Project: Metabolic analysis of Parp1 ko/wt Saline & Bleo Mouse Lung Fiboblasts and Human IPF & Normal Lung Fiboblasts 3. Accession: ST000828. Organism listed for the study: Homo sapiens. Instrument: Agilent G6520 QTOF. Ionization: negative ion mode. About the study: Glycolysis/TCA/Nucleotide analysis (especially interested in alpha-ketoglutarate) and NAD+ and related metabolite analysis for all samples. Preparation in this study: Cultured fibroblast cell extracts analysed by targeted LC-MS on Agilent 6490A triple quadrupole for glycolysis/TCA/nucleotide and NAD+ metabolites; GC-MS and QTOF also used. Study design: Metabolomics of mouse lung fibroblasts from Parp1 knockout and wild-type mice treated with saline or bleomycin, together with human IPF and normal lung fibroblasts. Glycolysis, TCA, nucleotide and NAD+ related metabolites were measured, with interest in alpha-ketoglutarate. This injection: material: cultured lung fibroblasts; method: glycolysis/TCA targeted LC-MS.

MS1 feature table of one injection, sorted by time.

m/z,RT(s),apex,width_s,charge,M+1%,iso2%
671.463,1647,1.9e3,51,-,-,-
271.085,1647,8.4e2,55,-,-,-
437.104,1648,7.0e2,77,-,-,-
165.041,1650,9.5e2,7,-,-,-
121.031,1650,9.2e2,42,-,-,-
239.058,1650,7.2e2,15,-,-,-
313.077,1650,7.1e2,11,-,-,-
279.162,1650,7.0e2,17,-,-,-
702.516,1651,8.3e2,28,-,-,-
223.023,1651,7.3e2,10,-,-,-
195.033,1651,7.0e2,21,-,-,-
699.491,1652,1.7e3,21,1,60,-
719.473,1652,1.7e3,27,1,53,-
724.498,1652,1.4e3,49,-,-,-
697.474,1652,9.6e2,52,-,-,-
672.466,1652,7.8e2,44,-,-,-
793.527,1654,1.1e3,4,-,-,-
339.031,1654,1.0e3,41,-,-,-
165.038,1654,8.4e2,7,-,-,-
199.165,1654,7.3e2,10,-,-,-
581.957,1654,7.3e2,43,-,-,-
176.896,1654,7.0e2,26,-,-,-
750.526,1654,7.0e2,16,-,-,-
746.508,1655,1.8e3,39,-,-,-
737.527,1655,7.1e2,32,-,-,-
720.478,1655,7.1e2,39,-,-,-
695.463,1656,1.7e3,42,1,50,-
646.452,1656,1.5e3,52,-,-,-
794.537,1656,1.4e3,17,-,-,-
725.505,1656,1.1e3,30,-,-,-
834.526,1656,9.2e2,32,-,-,-
795.530,1656,9.0e2,11,-,-,-
723.495,1657,2.9e3,44,-,-,-
745.499,1657,1.8e3,25,-,-,-
699.494,1657,1.7e3,48,-,-,-
503.269,1657,7.1e2,25,-,-,-
811.525,1657,7.1e2,32,-,-,-
209.067,1658,7.4e2,28,-,-,-
339.032,1659,8.5e2,27,-,-,-
325.017,1659,7.2e2,20,-,-,-
749.517,1660,1.1e3,24,-,-,-
740.499,1660,8.6e2,10,-,-,-
675.486,1660,8.1e2,38,-,-,-
836.538,1660,7.9e2,28,1,54,-
192.906,1661,7.9e2,17,-,-,-
721.492,1662,2.0e3,38,-,-,-
766.523,1662,2.0e3,39,1,65,-
701.509,1662,1.3e3,67,-,-,-
788.541,1662,1.2e3,59,-,-,-
810.525,1662,1.0e3,47,-,-,-
769.516,1663,1.2e3,28,-,-,-
738.510,1663,7.1e2,18,-,-,-
885.548,1664,1.6e3,31,1,57,-
774.534,1664,7.7e2,32,-,-,-
279.161,1664,7.2e2,23,-,-,-
959.984,1665,1.6e3,51,-,-,-
764.533,1665,9.5e2,35,-,-,-
263.055,1667,1.0e3,17,-,-,-
791.558,1667,9.4e2,37,-,-,-
722.505,1668,1.7e3,47,-,-,-
253.215,1670,1.5e3,48,-,-,-
223.024,1670,1.0e3,29,-,-,-
762.523,1670,6.9e2,8,-,-,-
171.136,1671,1.1e3,16,-,-,-
129.092,1671,7.3e2,9,-,-,-
790.555,1672,1.7e3,40,-,-,-
250.979,1672,9.8e2,9,-,-,-
211.061,1672,7.2e2,17,-,-,-
750.537,1673,1.1e3,53,-,-,-
740.510,1673,7.5e2,31,-,-,-
820.572,1673,7.3e2,22,-,-,-
253.218,1674,1.4e3,14,-,-,-
818.583,1674,1.0e3,31,-,-,-
423.091,1674,8.6e2,46,1,42,-
325.020,1675,7.8e2,13,-,-,-
196.905,1675,7.1e2,20,-,-,-
792.564,1676,2.7e3,48,1,49,65
263.055,1676,1.3e3,5,-,-,-
285.099,1677,2.8e3,151,-,-,-
770.526,1677,1.1e3,50,1,55,-
725.502,1677,9.3e2,10,-,-,-
1007.998,1677,7.9e2,24,-,-,-
775.540,1677,7.0e2,22,-,-,-
768.528,1679,2.3e3,54,-,-,-
112.985,1679,1.1e3,113,-,-,-
796.548,1680,7.0e2,37,-,-,-
171.102,1681,1.3e3,79,-,-,-
191.017,1681,7.6e2,16,-,-,-
747.505,1682,1.2e3,8,-,-,-
769.530,1682,1.2e3,37,-,-,-
174.955,1682,1.1e3,11,-,-,-
572.476,1682,8.7e2,17,-,-,-
286.912,1682,8.6e2,16,-,-,-
271.156,1682,8.3e2,36,-,-,-
209.066,1684,8.8e2,22,-,-,-
339.029,1684,8.6e2,23,-,-,-
225.079,1684,8.5e2,49,-,-,-
223.020,1684,8.1e2,7,-,-,-
978.978,1684,8.1e2,43,-,-,-
250.976,1684,7.4e2,18,-,-,-
